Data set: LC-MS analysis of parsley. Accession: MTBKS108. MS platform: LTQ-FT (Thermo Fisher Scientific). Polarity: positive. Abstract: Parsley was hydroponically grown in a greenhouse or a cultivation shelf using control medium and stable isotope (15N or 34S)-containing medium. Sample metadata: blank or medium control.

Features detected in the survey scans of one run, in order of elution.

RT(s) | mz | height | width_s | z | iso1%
1486 | 526.1914 | 6.9e3 | 20 | - | -
1486 | 613.8798 | 4.9e3 | 40 | - | -
1486 | 736.6515 | 4.7e3 | 36 | - | -
1486 | 480.4303 | 4.7e3 | 24 | - | -
1486 | 274.0064 | 4.2e3 | 18 | - | -
1489 | 304.2479 | 7.1e3 | 87 | - | -
1489 | 613.8894 | 5.6e3 | 36 | - | -
1489 | 1381.2004 | 5.1e3 | 38 | - | -
1489 | 690.6227 | 5.0e3 | 54 | - | -
1489 | 480.4369 | 5.0e3 | 16 | - | -
1493 | 581.5842 | 8.2e3 | 11 | - | -
1493 | 526.1937 | 7.5e3 | 36 | - | -
1493 | 736.6632 | 5.5e3 | 54 | - | -
1498 | 249.2058 | 7.0e3 | 27 | - | -
1500 | 526.1765 | 5.7e3 | 16 | - | -
1504 | 287.2214 | 5.7e3 | 13 | - | -
1507 | 274.0063 | 5.5e3 | 13 | - | -
1511 | 581.5929 | 5.1e3 | 18 | - | -
1511 | 526.2085 | 4.4e3 | 11 | - | -
1513 | 581.5697 | 7.0e3 | 25 | - | -
1513 | 304.2479 | 6.8e3 | 101 | - | -
1513 | 649.9900 | 5.7e3 | 11 | - | -
1513 | 480.4276 | 4.7e3 | 16 | - | -
1518 | 1381.1914 | 4.9e3 | 18 | - | -
1520 | 274.0064 | 6.7e3 | 56 | - | -
1520 | 650.0100 | 6.2e3 | 27 | - | -
1520 | 526.1993 | 5.3e3 | 38 | - | -
1520 | 690.6308 | 4.6e3 | 31 | - | -
1520 | 480.4443 | 4.4e3 | 14 | - | -
1523 | 581.5777 | 7.6e3 | 22 | - | -
1523 | 232.9800 | 6.2e3 | 40 | - | -
1523 | 480.4385 | 5.0e3 | 18 | - | -
1525 | 613.8964 | 5.0e3 | 34 | - | -
1525 | 736.6728 | 4.7e3 | 18 | - | -
1531 | 581.5965 | 7.1e3 | 18 | - | -
1534 | 650.0157 | 7.1e3 | 45 | - | -
1534 | 1381.2431 | 5.4e3 | 20 | - | -
1536 | 249.2058 | 7.1e3 | 33 | - | -
1536 | 480.4492 | 5.7e3 | 58 | - | -
1536 | 736.6830 | 5.2e3 | 22 | - | -
1543 | 581.6204 | 5.1e3 | 13 | - | -
1543 | 526.2279 | 4.6e3 | 11 | - | -
1545 | 581.6030 | 7.2e3 | 25 | - | -
1545 | 613.9143 | 5.1e3 | 25 | - | -
1547 | 526.2130 | 7.5e3 | 29 | - | -
1547 | 480.4552 | 5.5e3 | 51 | - | -
1556 | 266.2324 | 7.2e3 | 99 | - | -
1556 | 1381.1995 | 4.3e3 | 18 | - | -
1556 | 283.2628 | 4.2e3 | 20 | - | -
1567 | 249.2058 | 7.9e3 | 49 | - | -
1567 | 526.2100 | 7.7e3 | 20 | - | -
1567 | 690.6453 | 5.4e3 | 51 | - | -
1567 | 613.9101 | 5.3e3 | 45 | - | -
1567 | 736.6898 | 5.0e3 | 38 | - | -
1569 | 552.5108 | 4.4e3 | 29 | - | -
1581 | 613.9178 | 5.6e3 | 11 | - | -
1587 | 526.2027 | 7.6e3 | 40 | - | -
1587 | 266.2323 | 7.0e3 | 13 | 1 | 21
1587 | 613.8997 | 5.6e3 | 45 | - | -
1587 | 690.6350 | 4.8e3 | 38 | - | -
1587 | 1104.9958 | 4.6e3 | 51 | - | -
1589 | 650.0047 | 6.4e3 | 11 | - | -
1594 | 274.0063 | 7.0e3 | 51 | - | -
1594 | 581.6145 | 6.2e3 | 16 | - | -
1594 | 736.7071 | 4.7e3 | 7 | - | -
1594 | 613.9257 | 4.4e3 | 11 | - | -
1596 | 1381.2255 | 5.3e3 | 47 | - | -
1596 | 232.9800 | 5.0e3 | 40 | - | -
1603 | 690.6369 | 4.7e3 | 11 | - | -
1610 | 249.2059 | 8.4e3 | 51 | - | -
1610 | 613.9190 | 5.6e3 | 22 | - | -
1612 | 650.0337 | 7.3e3 | 18 | - | -
1612 | 690.6596 | 4.8e3 | 11 | - | -
1614 | 526.2159 | 7.4e3 | 22 | - | -
1614 | 480.4579 | 5.4e3 | 42 | - | -
1614 | 172.1694 | 4.6e3 | 67 | - | -
1616 | 650.0246 | 7.7e3 | 38 | - | -
1616 | 266.2324 | 7.4e3 | 54 | - | -
1616 | 613.9099 | 5.3e3 | 22 | - | -
1616 | 736.6889 | 5.0e3 | 36 | - | -
1616 | 690.6486 | 4.9e3 | 40 | - | -
1623 | 526.2086 | 6.2e3 | 20 | - | -
1623 | 480.4513 | 4.7e3 | 29 | - | -
1627 | 581.5846 | 6.9e3 | 22 | - | -
1627 | 650.0010 | 6.3e3 | 11 | - | -
1630 | 526.2248 | 4.3e3 | 20 | - | -
1632 | 581.6202 | 6.1e3 | 18 | - | -
1632 | 650.0447 | 5.9e3 | 18 | - | -
1632 | 526.2314 | 4.7e3 | 20 | - | -
1632 | 736.7161 | 4.4e3 | 13 | - | -
1632 | 581.6300 | 4.2e3 | 11 | - | -
1634 | 581.6101 | 7.5e3 | 22 | - | -
1634 | 480.4632 | 5.2e3 | 38 | - | -
1634 | 736.6984 | 5.1e3 | 40 | - | -
1634 | 690.6585 | 4.4e3 | 9 | - | -
1641 | 581.5854 | 8.2e3 | 22 | - | -
1641 | 526.1964 | 7.7e3 | 31 | - | -
1641 | 650.0012 | 7.4e3 | 13 | - | -
1641 | 249.2059 | 7.2e3 | 20 | - | -
1641 | 287.2214 | 7.0e3 | 206 | - | -
1641 | 690.6285 | 5.0e3 | 25 | - | -
1641 | 552.5089 | 4.5e3 | 25 | - | -
1641 | 274.0063 | 4.4e3 | 9 | - | -
1645 | 650.0174 | 6.5e3 | 18 | - | -
1645 | 1381.2269 | 4.5e3 | 9 | - | -
1648 | 581.5940 | 7.7e3 | 22 | - | -
1648 | 613.9006 | 5.2e3 | 20 | - | -
1648 | 736.6796 | 4.9e3 | 13 | - | -
1650 | 526.2020 | 4.6e3 | 25 | - | -
1650 | 650.0066 | 4.5e3 | 18 | - | -
1654 | 274.0065 | 5.4e3 | 13 | - | -
1661 | 480.4617 | 4.8e3 | 20 | - | -
1663 | 581.6092 | 7.8e3 | 43 | - | -
1666 | 581.6011 | 8.2e3 | 45 | - | -
1666 | 526.2143 | 7.5e3 | 50 | - | -
1666 | 1381.2473 | 5.6e3 | 22 | - | -
1666 | 736.6887 | 4.9e3 | 22 | - | -
1666 | 1105.0133 | 4.4e3 | 22 | - | -
1668 | 526.2230 | 6.4e3 | 36 | - | -
1668 | 650.0390 | 6.2e3 | 20 | - | -
1672 | 266.2324 | 7.9e3 | 85 | - | -
1672 | 581.6304 | 6.8e3 | 11 | - | -
1672 | 304.2479 | 5.8e3 | 97 | - | -
1675 | 392.2872 | 5.5e3 | 237 | - | -
1677 | 613.9090 | 5.5e3 | 48 | - | -
1681 | 249.2059 | 7.6e3 | 31 | - | -
1686 | 1381.2591 | 5.4e3 | 21 | - | -
1686 | 1105.0228 | 4.2e3 | 21 | - | -
1688 | 650.0167 | 7.1e3 | 18 | - | -
1688 | 304.2480 | 6.1e3 | 18 | - | -
1697 | 581.6243 | 6.7e3 | 13 | - | -
1697 | 526.2307 | 5.8e3 | 25 | - | -
1697 | 650.0448 | 5.7e3 | 18 | - | -
1697 | 613.9327 | 4.7e3 | 14 | - | -
1700 | 249.2058 | 7.8e3 | 30 | - | -
1700 | 274.0064 | 6.2e3 | 50 | - | -
1702 | 526.1944 | 6.7e3 | 27 | - | -
1702 | 581.5674 | 4.7e3 | 11 | - | -
1704 | 581.5881 | 7.3e3 | 33 | - | -
1704 | 736.6672 | 5.1e3 | 16 | - | -
1704 | 480.4404 | 5.0e3 | 16 | - | -
1706 | 581.5788 | 7.2e3 | 11 | - | -
1706 | 526.1874 | 6.3e3 | 18 | - | -
1706 | 1104.9640 | 4.3e3 | 11 | - | -
1709 | 650.0048 | 6.8e3 | 16 | - | -
1709 | 613.8944 | 5.3e3 | 16 | - | -
1715 | 581.5987 | 7.7e3 | 11 | - | -
1717 | 690.6439 | 4.5e3 | 18 | - | -
1726 | 232.9801 | 4.8e3 | 16 | - | -
1729 | 581.6105 | 8.4e3 | 27 | - | -
1729 | 526.2183 | 7.4e3 | 18 | - | -
1729 | 480.4620 | 6.6e3 | 22 | - | -
1731 | 266.2324 | 7.5e3 | 47 | - | -
1733 | 650.0335 | 7.4e3 | 13 | - | -
1733 | 249.2058 | 7.2e3 | 31 | 1 | 20
1733 | 736.7013 | 5.2e3 | 16 | - | -
1733 | 304.2479 | 4.3e3 | 13 | - | -
1733 | 552.5319 | 4.2e3 | 16 | - | -
1735 | 526.2254 | 7.7e3 | 20 | - | -
1735 | 480.4676 | 4.8e3 | 20 | - | -
1735 | 198.1851 | 4.2e3 | 36 | - | -
1737 | 1381.2458 | 5.4e3 | 40 | - | -
1740 | 581.6014 | 7.9e3 | 29 | - | -
1740 | 650.0209 | 7.4e3 | 42 | - | -
1740 | 526.2122 | 6.8e3 | 29 | - | -
1740 | 613.9113 | 5.1e3 | 18 | - | -
1740 | 736.6886 | 5.1e3 | 25 | - | -
1740 | 480.4551 | 4.9e3 | 18 | - | -
1740 | 690.6472 | 4.5e3 | 29 | - | -
1740 | 552.5209 | 4.2e3 | 56 | - | -
1756 | 249.2058 | 7.6e3 | 32 | - | -
1756 | 649.9934 | 4.6e3 | 16 | - | -
1758 | 324.2067 | 1.0e4 | 118 | - | -
1760 | 581.5819 | 5.8e3 | 25 | - | -
1762 | 650.0056 | 6.1e3 | 22 | - | -
1767 | 581.5607 | 8.3e3 | 18 | - | -
1767 | 526.1754 | 7.4e3 | 16 | - | -
1767 | 649.9777 | 6.7e3 | 16 | - | -
1767 | 613.8676 | 5.3e3 | 9 | - | -
1767 | 690.5997 | 4.8e3 | 18 | - | -
1767 | 552.4834 | 4.6e3 | 13 | - | -
1774 | 581.5871 | 9.0e3 | 22 | - | -
1774 | 526.1993 | 8.6e3 | 20 | - | -
1774 | 480.4393 | 6.3e3 | 20 | - | -
1774 | 613.8960 | 5.9e3 | 29 | - | -
1774 | 690.6291 | 5.0e3 | 47 | - | -
1774 | 1104.9893 | 4.8e3 | 13 | - | -
1776 | 650.0082 | 7.8e3 | 9 | - | -
1776 | 736.6703 | 5.4e3 | 36 | - | -
1776 | 1381.2193 | 5.1e3 | 13 | - | -
1778 | 304.2478 | 4.5e3 | 80 | - | -
1780 | 526.1826 | 6.7e3 | 9 | - | -
1780 | 287.2214 | 6.3e3 | 107 | - | -
1780 | 480.4273 | 5.1e3 | 11 | - | -
1785 | 480.4413 | 4.5e3 | 24 | - | -
1787 | 649.9991 | 8.1e3 | 16 | - | -
1787 | 526.1902 | 7.9e3 | 29 | - | -
1789 | 581.5779 | 9.3e3 | 18 | - | -
1789 | 441.9987 | 4.5e3 | 18 | - | -
1789 | 481.1345 | 4.2e3 | 802 | - | -
